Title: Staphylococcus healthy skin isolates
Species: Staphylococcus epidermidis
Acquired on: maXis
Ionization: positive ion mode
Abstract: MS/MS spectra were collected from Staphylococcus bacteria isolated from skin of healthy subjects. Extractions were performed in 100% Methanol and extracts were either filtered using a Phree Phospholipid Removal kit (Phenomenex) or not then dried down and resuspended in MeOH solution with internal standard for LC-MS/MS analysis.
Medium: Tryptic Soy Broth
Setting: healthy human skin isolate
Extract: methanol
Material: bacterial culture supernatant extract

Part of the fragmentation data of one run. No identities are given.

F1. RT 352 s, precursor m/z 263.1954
98.0626/0.33
163.0973/0.95
164.9313/1.00
228.1584/0.89
242.1719/0.57
245.2310/0.98

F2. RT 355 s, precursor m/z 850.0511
177.0463/0.14
190.0694/0.15
218.1192/0.11
223.1034/0.18
227.9307/0.12
247.9981/0.11
249.9004/0.15
250.9352/0.11
269.9594/0.17
276.9644/0.12
299.9385/0.14
301.8322/0.14
339.9403/0.11
347.9877/0.18
348.9663/0.11
361.2087/0.14
361.9848/0.16
408.1553/0.12
416.9403/0.11
421.8106/0.11
421.9821/0.13
429.1318/0.19
434.9216/0.11
480.0029/0.18
485.0150/0.13
513.0850/0.11
543.1227/0.13
543.9722/0.18
583.9725/0.14
655.9871/0.12
675.9746/0.13
676.9340/0.11
695.9913/0.16
784.9713/0.11
808.0048/1.00
809.0006/0.44

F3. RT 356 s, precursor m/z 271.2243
91.0532/0.60
97.0945/0.78
113.0995/0.83
136.1741/0.34
139.1521/1.00
171.1363/0.97
202.9970/0.74
207.2117/0.60
211.1424/0.69
217.1931/0.48
218.1965/0.83
226.2057/0.81
236.2027/0.24
245.2231/0.34
253.2109/0.47

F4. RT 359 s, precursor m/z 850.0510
228.9094/0.07
236.9151/0.08
245.9408/0.21
248.8965/0.10
250.9087/0.13
267.1366/0.07
271.9198/0.07
319.9391/0.09
357.9454/0.08
359.9101/0.09
418.1718/0.08
440.9810/0.09
451.9453/0.08
455.9174/0.07
465.1491/0.07
501.9944/0.07
523.9750/0.09
540.2636/0.07
548.5865/0.07
549.8134/0.07
563.9765/0.17
583.3411/0.08
584.8735/0.06
597.9575/0.06
650.1518/0.08
655.9266/0.09
655.9753/0.07
675.9752/0.13
675.9949/0.15
784.9994/0.10
790.9532/0.11
807.8582/0.11
808.0009/1.00
808.9363/0.09
808.9996/0.13
810.0183/0.06

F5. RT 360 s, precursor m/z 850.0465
101.1010/0.09
196.9985/0.17
221.1112/0.14
228.9266/0.13
229.8596/0.09
231.9594/0.12
245.9414/0.10
267.0930/0.25
273.9065/0.15
291.8196/0.17
312.1568/0.11
319.9381/0.18
378.9284/0.10
415.9958/0.16
418.9409/0.16
452.9497/0.11
456.8031/0.11
471.9774/0.10
483.2410/0.12
635.9381/0.11
644.0268/0.10
675.9645/0.18
676.9393/0.16
676.9809/0.22
693.9636/0.11
694.9750/0.12
704.3076/0.12
742.3635/0.16
760.1143/0.24
765.9590/0.14
807.7767/0.10
807.9998/0.99
808.0780/0.21
808.9705/0.29
809.0295/0.34
850.0485/1.00

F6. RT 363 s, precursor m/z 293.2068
142.9600/0.10
183.1400/0.14
193.0127/0.12
203.1101/0.12
221.1231/0.11
224.9300/0.10
230.1538/0.07
233.1256/0.09
235.0943/0.11
245.0938/0.10
252.2077/0.12
276.1757/0.07
277.1694/0.07
289.1714/0.12
290.0235/0.07
293.2059/1.00

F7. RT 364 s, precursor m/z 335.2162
161.1329/0.09
167.0885/0.09
203.1036/0.09
231.1005/0.08
261.1914/0.08
280.2612/0.19
313.2047/0.07
331.1129/0.07
335.2131/1.00

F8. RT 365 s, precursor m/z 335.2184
84.0345/0.06
102.0532/0.05
121.0998/0.08
156.1395/0.08
179.1722/0.10
259.1213/0.08
263.2228/0.04
264.0971/0.05
268.1358/0.07
277.1600/0.05
280.2169/0.06
280.2668/0.12
313.1120/0.08
316.2347/0.03
317.2377/0.03
319.2424/0.05
331.1268/0.02
332.2065/0.04
333.2043/0.06
335.2171/1.00

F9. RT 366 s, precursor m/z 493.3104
98.0706/0.08
229.1626/0.10
232.1850/0.06
328.1306/0.03
343.3802/0.06
348.7549/0.08
392.1030/0.05
452.4304/0.02
454.2083/0.04
459.1439/0.04
493.3138/1.00

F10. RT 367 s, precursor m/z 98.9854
98.9848/1.00
99.0808/0.23

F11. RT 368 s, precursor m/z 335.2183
138.9088/0.04
165.1272/0.04
167.1447/0.06
208.9976/0.06
221.1196/0.05
236.8948/0.05
245.2199/0.04
263.2310/0.03
272.1013/0.07
280.2242/0.05
280.2662/0.05
281.1909/0.05
304.1526/0.04
313.1143/0.04
319.2373/0.03
333.1983/0.05
335.2181/1.00

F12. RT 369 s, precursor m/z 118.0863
99.9811/0.15
118.0879/1.00

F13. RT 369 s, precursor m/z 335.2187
102.0614/0.24
140.8965/0.10
187.1045/0.18
227.1682/0.16
252.1066/0.18
267.1223/0.19
279.1635/0.16
280.2695/0.09
292.9074/0.11
299.0727/0.13
316.2177/0.15
317.2351/0.16
331.1144/0.19
335.2137/1.00

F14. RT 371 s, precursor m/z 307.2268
112.0407/0.76
158.9888/0.41
162.0434/1.00
193.1238/0.64
235.1624/0.83
305.2046/0.51
305.2433/0.44

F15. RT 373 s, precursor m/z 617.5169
116.0713/0.08
233.0877/0.05
289.1285/0.06
289.9364/0.05
293.2141/0.19
320.1290/0.12
320.2545/1.00
321.2631/0.22
321.9274/0.09
341.1734/0.06
349.2355/0.07
357.7346/0.07
397.2959/0.09
407.1406/0.05
477.9880/0.08
529.1647/0.08

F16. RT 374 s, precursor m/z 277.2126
117.0451/0.16
122.1576/0.11
161.0984/0.13
162.0652/0.12
190.9817/0.12
219.1063/0.10
221.1183/0.03
232.9672/0.08
235.1859/0.13
277.2091/1.00

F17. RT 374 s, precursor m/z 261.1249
95.0707/0.83
102.0889/0.83
135.0018/1.00
219.2105/0.62
259.2451/1.00

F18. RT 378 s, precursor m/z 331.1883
113.1259/0.02
189.0987/0.11
195.1422/0.12
233.1336/0.07
275.1312/0.41
276.1137/0.12
295.2717/0.07
306.0378/0.07
308.8947/0.10
329.0996/0.11
331.1837/1.00

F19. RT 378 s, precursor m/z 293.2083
211.1435/0.07
275.2657/0.08
276.9786/0.06
291.1290/0.09
293.2063/1.00

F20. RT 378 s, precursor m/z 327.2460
107.0882/0.16
111.1110/0.05
133.0629/0.14
140.8865/0.09
163.0736/0.10
164.9315/0.12
187.1296/0.14
193.1219/0.19
197.1083/0.06
221.1189/0.32
243.9557/0.14
253.1523/0.29
254.1465/0.10
275.1490/0.08
279.2392/0.10
285.2478/0.21
285.2775/0.12
285.3000/0.13
309.1766/0.04
309.2121/0.08
311.1550/0.13
327.2438/1.00

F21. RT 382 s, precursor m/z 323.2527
99.1094/0.17
164.9205/0.13
317.0940/0.24
321.1292/0.05
321.2297/0.17
323.2517/1.00

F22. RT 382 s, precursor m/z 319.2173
145.0332/1.00
167.1414/0.35
169.0818/0.36
181.0956/0.80
261.0646/0.60
316.9680/0.70
317.1337/0.33
317.2086/0.50

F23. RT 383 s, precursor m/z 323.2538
80.9474/0.08
116.0560/0.05
125.0700/0.07
186.9187/0.06
189.1578/0.11
247.2344/0.07
294.0748/0.05
321.1257/0.08
323.2523/1.00

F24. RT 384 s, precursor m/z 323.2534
181.1547/0.92
187.1202/1.00
237.0948/0.74
245.1979/0.77
247.2490/0.72
282.0987/0.40
295.0271/0.58

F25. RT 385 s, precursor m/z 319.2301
166.0929/1.00
207.2015/0.76
238.9512/0.45
261.1057/0.56
283.2574/1.00
316.7255/0.35

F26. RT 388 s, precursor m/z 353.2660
97.0952/0.11
213.1408/0.21
237.0077/0.08
293.1214/0.12
298.1389/0.12
310.2767/0.07
317.0652/0.12
331.3043/0.05
351.2425/0.04
353.2641/1.00

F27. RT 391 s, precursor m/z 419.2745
211.1211/0.16
282.1386/0.07
285.1266/0.13
323.2563/0.14
342.0776/0.08
363.2511/0.11
414.3196/0.05
419.2726/1.00

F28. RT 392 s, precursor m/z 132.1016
86.0806/0.05
86.0980/0.20
132.0978/1.00

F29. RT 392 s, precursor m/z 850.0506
185.9411/0.20
191.0674/0.21
201.1367/0.16
230.9281/0.09
246.9339/0.11
257.9419/0.08
267.1221/0.19
267.1873/0.14
286.8141/0.12
299.8837/0.11
316.8119/0.12
337.0698/0.16
347.7396/0.10
359.9551/0.23
388.9927/0.10
411.8840/0.11
434.9422/0.16
450.9443/0.09
455.6977/0.22
472.9434/0.14
483.1805/0.13
516.2111/0.12
523.9464/0.22
583.9832/0.11
611.0731/0.13
642.9784/0.11
655.9198/0.10
675.9713/0.24
676.9670/0.22
791.9838/0.13
807.8503/0.14
808.0012/1.00
808.0603/0.19
808.5995/0.10
808.9960/0.31
809.9951/0.13

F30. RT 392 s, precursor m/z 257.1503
80.8677/0.12
156.9598/0.07
167.0952/0.04
167.1422/0.24
197.1256/0.14
215.1995/0.24
257.1499/1.00

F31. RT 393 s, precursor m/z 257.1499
111.0843/0.18
130.0482/0.21
140.0513/0.25
197.0737/0.30
197.1305/0.79
201.1817/0.34
212.9745/0.13
215.0178/0.21
215.1932/0.36
217.0914/0.17
235.1490/0.22
239.1969/0.10
257.1482/1.00

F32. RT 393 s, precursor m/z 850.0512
164.9551/0.10
166.9352/0.11
175.9943/0.12
217.9490/0.14
233.1279/0.09
300.1865/0.08
338.8184/0.09
339.9397/0.07
359.0291/0.08
359.9258/0.11
391.9291/0.13
439.9971/0.07
445.1244/0.10
451.9327/0.14
471.9238/0.09
538.2892/0.11
563.8978/0.10
566.9518/0.07
583.9424/0.10
583.9952/0.14
614.0416/0.12
642.0699/0.09
653.2508/0.10
656.9821/0.11
675.9789/0.36
718.9709/0.15
791.4190/0.08
807.8248/0.09
807.9993/1.00
809.0009/0.23
809.1622/0.13
810.0140/0.13
812.8862/0.10
814.1087/0.08
825.9285/0.14
850.0604/0.17

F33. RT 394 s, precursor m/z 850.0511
228.9081/0.21
230.0993/0.17
240.8939/0.15
245.9303/0.25
267.0158/0.17
269.9403/0.12
276.9730/0.20
299.9087/0.13
319.9118/0.18
321.9003/0.15
331.1205/0.22
339.9438/0.26
343.2378/0.13
388.9850/0.21
419.1642/0.12
423.8553/0.19
431.9602/0.17
436.8115/0.13
460.0669/0.16
461.9553/0.19
470.8736/0.15
480.9842/0.30
517.1049/0.19
543.9498/0.28
563.9392/0.17
655.8768/0.13
655.9824/0.18
675.9827/0.26
696.0020/0.15
807.8030/0.19
807.9177/0.25
808.0049/1.00
808.9109/0.26
809.0106/0.34
809.9978/0.39
850.0417/0.30

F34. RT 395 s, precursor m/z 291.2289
242.2528/0.03
268.8899/0.06
272.2439/0.14
289.2267/0.10
291.2284/1.00

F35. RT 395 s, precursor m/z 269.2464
139.9821/0.05
171.1857/0.18
207.2149/0.10
251.2379/0.15
269.2436/1.00

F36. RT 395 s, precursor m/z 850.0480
227.9606/0.15
233.8797/0.15
247.9185/0.12
256.8249/0.12
259.0790/0.22
268.9236/0.15
282.0201/0.12
295.9297/0.13
300.2577/0.18
338.1009/0.20
343.2093/0.11
369.9283/0.07
375.2245/0.12
389.2519/0.16
393.0106/0.12
411.9426/0.14
432.9388/0.16
500.9861/0.12
523.9411/0.20
541.3173/0.18
543.9556/0.20
545.5817/0.10
563.9579/0.27
600.9327/0.10
635.9854/0.10
650.0593/0.10
675.9285/0.13
675.9811/0.60
720.4615/0.12
807.9046/0.19
808.0005/1.00
808.9821/0.21
809.0210/0.35
811.3522/0.09
847.9559/0.24
850.0353/0.47

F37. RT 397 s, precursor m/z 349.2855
220.1650/0.13
246.0438/0.09
262.2076/0.08
284.0458/0.08
289.1982/0.07
303.2666/0.11
304.2796/0.19
330.2519/0.05
331.2668/0.17
332.2723/0.31
340.6600/0.04
349.2805/1.00

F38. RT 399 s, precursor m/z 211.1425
183.1331/0.10
184.1442/0.04
195.0737/0.09
211.1408/1.00

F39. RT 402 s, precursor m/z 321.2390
123.0930/0.08
151.0956/0.05
155.0371/0.06
269.0882/0.04
284.8669/0.04
317.1012/0.06
319.2144/0.08
319.2733/0.16
321.2347/1.00

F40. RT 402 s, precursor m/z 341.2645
163.0406/0.09
174.0172/0.06
196.0673/0.06
225.1098/0.11
283.1813/0.09
295.2419/0.07
296.0739/0.10
311.2122/0.05
325.2040/0.08
339.2632/0.07
341.2660/1.00
